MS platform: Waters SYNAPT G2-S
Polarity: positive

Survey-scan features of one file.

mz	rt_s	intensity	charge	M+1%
347.314	23	4.8e2	-	-
720.526	23	4.5e2	-	-
664.444	27	8.3e2	-	-
167.154	27	7.6e2	-	-
452.608	27	4.5e2	-	-
367.150	32	5.3e2	-	-
709.447	32	4.3e2	-	-
722.514	35	1.9e3	-	-
705.139	35	1.4e3	-	-
837.604	35	7.2e2	-	-
847.699	35	5.3e2	-	-
237.195	35	5.2e2	-	-
705.492	35	4.6e2	-	-
430.090	39	8.5e2	-	-
309.215	39	6.4e2	-	-
308.217	39	4.9e2	-	-
696.638	39	4.8e2	-	-
735.524	39	4.5e2	-	-
136.062	39	4.3e2	-	-
707.138	44	1.0e3	-	-
781.161	44	7.3e2	-	-
839.655	44	7.1e2	-	-
787.583	44	5.7e2	-	-
804.643	44	5.1e2	-	-
503.298	44	4.5e2	-	-
256.964	44	4.5e2	-	-
838.234	44	3.9e2	-	-
817.675	47	8.4e2	-	-
689.192	47	7.8e2	-	-
717.511	47	6.0e2	-	-
383.249	47	5.4e2	-	-
431.085	47	5.2e2	-	-
773.591	47	5.0e2	-	-
348.157	47	4.7e2	-	-
523.603	47	4.5e2	-	-
225.159	47	3.4e2	-	-
787.603	52	1.4e3	-	-
289.144	52	9.1e2	-	-
810.747	52	4.7e2	-	-
608.380	52	4.2e2	-	-
342.017	52	3.3e2	-	-
844.696	55	9.9e2	-	-
811.594	55	9.1e2	-	-
393.210	55	6.4e2	-	-
454.211	55	5.4e2	-	-
828.648	60	5.5e2	-	-
820.741	60	4.9e2	-	-
242.285	64	7.3e2	-	-
327.384	64	6.6e2	-	-
761.391	64	5.7e2	-	-
280.191	64	5.2e2	-	-
101.950	64	4.6e2	-	-
843.689	67	1.7e3	-	-
223.217	67	6.5e2	-	-
175.148	81	1.0e4	-	-
401.341	81	9.9e3	-	-
145.102	81	8.2e3	-	-
135.117	81	6.8e3	-	-
267.210	81	6.6e3	-	-
441.322	81	6.2e3	-	-
161.133	81	6.2e3	-	-
221.081	81	5.5e3	-	-
109.101	81	5.5e3	-	-
441.298	81	5.0e3	-	-
429.298	81	4.9e3	-	-
457.272	81	4.8e3	-	-
517.347	81	3.6e3	-	-
133.065	81	3.3e3	-	-
177.112	85	1.0e4	-	-
783.496	85	9.3e3	1	75
564.357	85	9.3e3	-	-
327.200	85	6.3e3	-	-
159.117	85	6.0e3	-	-
426.336	85	5.2e3	-	-
455.316	90	9.5e3	-	-
347.185	93	5.5e3	-	-
431.314	93	5.2e3	-	-
427.318	93	3.5e3	-	-
442.331	97	7.0e3	-	-
537.166	97	2.2e3	-	-
393.314	102	8.1e3	-	-
398.312	102	1.8e3	-	-
379.299	111	6.9e3	-	-
201.163	115	9.7e3	-	-
395.330	115	8.6e3	-	-
397.309	115	5.5e3	-	-
415.319	115	4.7e3	-	-
281.226	115	2.8e3	-	-
413.304	120	5.0e3	-	-
327.201	120	4.5e3	-	-
633.406	127	9.6e3	-	-
300.126	127	8.7e3	-	-
288.126	127	7.0e3	-	-
476.281	127	6.7e3	-	-
147.117	127	6.5e3	-	-
481.313	127	5.6e3	-	-
175.148	127	5.2e3	-	-
175.112	127	5.2e3	-	-
189.128	127	4.4e3	-	-
163.112	127	2.9e3	-	-
269.189	127	2.9e3	-	-
602.344	127	2.4e3	-	-
149.133	127	2.4e3	-	-
160.121	127	2.0e3	-	-
117.070	127	2.0e3	-	-
181.102	132	6.0e3	-	-
373.273	132	5.5e3	-	-
253.158	132	5.1e3	-	-
481.249	132	4.7e3	-	-
480.425	132	3.4e3	-	-
462.235	132	2.9e3	-	-
664.453	132	2.6e3	-	-
189.070	132	2.4e3	-	-
392.188	132	2.0e3	-	-
255.065	132	1.7e3	-	-
411.250	136	1.0e4	-	-
427.223	136	8.2e3	-	-
235.148	136	8.1e3	-	-
476.306	136	7.3e3	-	-
378.173	136	6.7e3	-	-
554.224	136	6.5e3	-	-
232.083	136	5.4e3	-	-
291.210	136	4.3e3	-	-
568.269	136	2.6e3	-	-
746.563	136	2.1e3	-	-
585.287	141	9.2e3	-	-
564.358	141	7.3e3	-	-
630.387	141	7.3e3	1	39
518.255	141	7.3e3	-	-
572.436	141	3.9e3	-	-
122.024	141	3.8e3	-	-
610.291	141	3.1e3	-	-
772.581	141	2.7e3	-	-
668.352	141	2.6e3	-	-
484.383	141	2.6e3	-	-
288.289	141	2.5e3	-	-
849.504	141	2.3e3	-	-
249.134	141	2.3e3	-	-
154.050	141	2.3e3	-	-
429.087	141	1.7e3	-	-
629.315	145	6.4e3	-	-
208.170	145	5.7e3	-	-
744.550	145	5.3e3	-	-
681.416	145	4.2e3	-	-
616.461	145	3.9e3	-	-
381.315	145	2.7e3	-	-
774.564	145	2.6e3	-	-
650.438	145	2.5e3	-	-
818.507	145	2.5e3	-	-
417.336	145	2.5e3	-	-
194.154	145	2.2e3	-	-
310.201	145	2.1e3	-	-
280.096	145	1.7e3	-	-
326.378	145	1.5e3	-	-
435.205	145	1.5e3	-	-
844.523	150	8.8e3	-	-
211.119	150	3.8e3	-	-
846.533	150	3.7e3	-	-
653.424	150	3.3e3	-	-
793.558	150	3.2e3	-	-
821.527	150	3.2e3	-	-
230.248	150	2.9e3	-	-
559.351	150	2.9e3	-	-
550.627	150	2.7e3	-	-
803.538	150	2.3e3	-	-
369.241	150	2.0e3	-	-
361.365	150	1.9e3	-	-
633.330	150	1.8e3	-	-
795.571	150	1.7e3	-	-
537.165	150	1.6e3	-	-
410.181	153	8.7e3	-	-
218.117	153	3.6e3	-	-
284.114	153	3.5e3	-	-
181.108	153	2.7e3	-	-
429.333	153	2.6e3	-	-
486.264	153	2.3e3	-	-
688.198	153	1.9e3	-	-
303.108	153	1.8e3	-	-
139.098	157	8.3e3	-	-
122.072	157	5.2e3	-	-
268.263	157	4.5e3	-	-
504.273	157	4.4e3	-	-
428.372	157	4.2e3	-	-
556.377	157	3.4e3	-	-
541.342	157	2.7e3	-	-
616.409	157	2.7e3	-	-
645.380	157	2.2e3	-	-
769.554	157	1.9e3	-	-
415.320	157	1.6e3	-	-
522.282	162	9.9e3	1	40
426.357	162	8.2e3	-	-
448.342	162	7.7e3	1	37
540.253	162	5.6e3	-	-
558.355	162	4.5e3	-	-
670.370	162	3.6e3	-	-
411.324	162	2.9e3	-	-
340.270	162	2.6e3	-	-
820.580	162	2.6e3	-	-
519.257	162	2.5e3	-	-
393.314	162	2.3e3	-	-
424.341	166	6.4e3	-	-
792.555	166	6.0e3	-	-
632.270	166	5.2e3	1	42
512.266	166	4.2e3	-	-
818.567	166	3.3e3	-	-
754.535	171	9.5e3	-	-
779.538	171	7.7e3	-	-
400.341	171	5.0e3	-	-
790.535	171	3.6e3	-	-
580.303	171	3.4e3	-	-
771.570	171	2.5e3	-	-
554.317	171	2.2e3	-	-
614.346	175	7.9e3	-	-
612.306	175	7.8e3	1	32
688.343	175	7.7e3	1	39
321.253	175	6.2e3	-	-
234.148	175	4.2e3	-	-
703.573	175	4.1e3	-	-
765.524	175	4.0e3	-	-
448.251	175	3.7e3	-	-
596.333	175	2.6e3	-	-
644.375	180	7.6e3	-	-
664.344	180	7.6e3	1	37
533.325	180	5.0e3	-	-
642.359	180	4.2e3	-	-
463.106	180	3.7e3	-	-
462.897	180	2.7e3	-	-
463.085	180	2.6e3	-	-
238.130	180	2.6e3	-	-
646.332	180	2.2e3	-	-
463.134	183	6.5e3	-	-
462.454	183	6.3e3	-	-
500.222	183	6.3e3	-	-
462.588	183	4.4e3	3	83
554.290	183	4.0e3	-	-
463.015	183	3.9e3	-	-
462.700	183	3.6e3	-	-
462.803	183	3.0e3	-	-
560.335	183	2.9e3	-	-
462.843	183	2.8e3	3	101
741.469	183	2.1e3	-	-
462.195	183	1.8e3	-	-
603.366	187	9.6e3	1	36
463.121	187	8.7e3	-	-
137.046	187	8.6e3	-	-
462.320	187	7.8e3	-	-
321.249	187	7.8e3	-	-
408.219	187	7.5e3	1	27
251.179	187	5.8e3	-	-
462.534	187	5.5e3	3	50
463.044	187	5.4e3	-	-
185.096	187	5.2e3	-	-
279.210	187	4.5e3	-	-
462.962	187	3.8e3	-	-
182.108	187	3.7e3	-	-
462.685	187	3.4e3	3	134
296.245	187	2.9e3	-	-
238.168	187	2.8e3	-	-
462.619	187	2.7e3	-	-
260.095	187	2.3e3	-	-
172.121	187	2.2e3	-	-
150.047	187	2.1e3	-	-
199.112	187	2.0e3	-	-
462.210	187	2.0e3	-	-
383.207	187	2.0e3	-	-
263.179	192	8.6e3	1	25
243.174	192	8.0e3	-	-
462.769	192	5.9e3	-	-
168.093	192	5.6e3	-	-
414.269	192	5.4e3	-	-
462.607	192	5.1e3	-	-
353.160	192	4.8e3	-	-
463.150	192	4.6e3	-	-
462.984	192	4.5e3	-	-
462.829	192	4.2e3	1	45
463.388	192	4.0e3	-	-
406.204	192	3.8e3	-	-
539.241	192	3.5e3	-	-
214.167	192	3.5e3	-	-
191.085	192	3.2e3	-	-
208.124	192	2.9e3	-	-
278.199	192	2.9e3	-	-
283.242	192	2.8e3	-	-
163.054	192	2.7e3	-	-
462.735	192	2.7e3	-	-
262.111	192	2.5e3	-	-
242.198	192	2.5e3	-	-
283.205	192	2.3e3	-	-
177.069	192	2.2e3	-	-
522.301	192	2.1e3	-	-
222.080	192	2.0e3	-	-
151.054	192	1.8e3	-	-
552.401	196	9.4e3	1	35
537.297	196	6.1e3	-	-
572.368	196	3.6e3	-	-
462.855	196	2.8e3	-	-
462.785	196	2.3e3	-	-
550.385	201	1.0e4	1	34
538.385	201	8.8e3	1	29
566.322	201	2.9e3	-	-
341.018	201	1.7e3	-	-
522.275	205	6.5e3	-	-
562.325	205	5.2e3	-	-
125.000	205	4.9e3	-	-
582.294	205	3.4e3	-	-
606.294	205	3.0e3	-	-
536.368	205	2.0e3	-	-
481.135	205	1.7e3	-	-
558.294	210	6.4e3	-	-
524.311	210	3.1e3	-	-
242.162	210	2.9e3	-	-
119.036	210	2.9e3	-	-
217.159	210	1.8e3	-	-
508.338	213	8.7e3	1	33
496.374	213	5.7e3	-	-
316.157	213	5.2e3	-	-
325.252	213	4.9e3	-	-
560.306	213	4.2e3	-	-
411.250	213	3.8e3	-	-
427.224	213	2.8e3	-	-
481.207	213	2.6e3	-	-
392.189	213	1.9e3	-	-
163.112	213	1.9e3	-	-
231.174	213	1.8e3	-	-
640.344	213	1.8e3	-	-
236.153	213	1.5e3	-	-
574.219	217	9.3e3	1	39
205.064	217	6.0e3	-	-
497.375	217	4.6e3	-	-
646.371	217	4.2e3	-	-
327.268	217	4.0e3	-	-
378.173	217	3.8e3	-	-
477.248	217	3.3e3	-	-
221.133	217	2.9e3	-	-
258.110	217	2.5e3	-	-
128.018	217	2.3e3	-	-
510.391	217	2.3e3	-	-
257.190	217	2.2e3	-	-
434.235	217	1.7e3	-	-
537.164	217	1.7e3	-	-
121.102	217	1.6e3	-	-
508.372	222	6.5e3	1	30
476.312	222	6.3e3	-	-
496.304	222	3.1e3	-	-
462.679	222	2.6e3	-	-
616.344	226	7.4e3	1	29
466.285	226	6.0e3	-	-
550.222	226	4.1e3	-	-
458.235	226	1.8e3	-	-
550.627	226	1.6e3	-	-
468.307	231	1.0e4	1	25
476.282	231	4.1e3	-	-
522.289	231	3.0e3	-	-
531.308	231	1.9e3	-	-
686.340	231	1.5e3	-	-
462.437	231	1.5e3	-	-
410.180	234	8.9e3	-	-
464.312	234	8.3e3	-	-
508.280	234	5.5e3	-	-
213.126	234	4.8e3	-	-
540.243	234	4.4e3	-	-
562.318	234	2.9e3	-	-
623.501	234	2.2e3	-	-
284.331	234	2.0e3	-	-
462.302	239	9.3e3	-	-
394.149	239	4.9e3	-	-
533.324	239	4.8e3	-	-
467.268	239	4.3e3	-	-
599.501	239	2.2e3	-	-
613.182	239	1.7e3	-	-
478.293	243	7.9e3	1	36
462.460	243	2.9e3	-	-
460.281	243	2.4e3	-	-
615.350	243	1.6e3	-	-
436.281	247	9.8e3	-	-
503.262	247	5.2e3	-	-
114.067	247	5.2e3	-	-
561.353	247	1.6e3	-	-
631.353	252	6.1e3	-	-
666.382	252	4.5e3	-	-
650.390	252	4.0e3	-	-
463.086	252	2.4e3	-	-
125.071	252	2.3e3	-	-
254.117	252	2.0e3	-	-
501.225	252	1.7e3	-	-
462.684	256	3.0e3	-	-
562.328	256	2.4e3	-	-
222.080	256	1.8e3	-	-
199.112	256	1.8e3	-	-
463.232	261	9.2e3	-	-
463.211	261	9.2e3	-	-
463.100	261	5.9e3	-	-
170.108	261	5.7e3	-	-
355.176	261	4.4e3	-	-
302.195	261	4.0e3	-	-
380.188	261	3.9e3	-	-
462.975	261	3.6e3	-	-
463.066	261	3.5e3	2	68
462.200	261	3.4e3	-	-
463.039	261	3.2e3	-	-
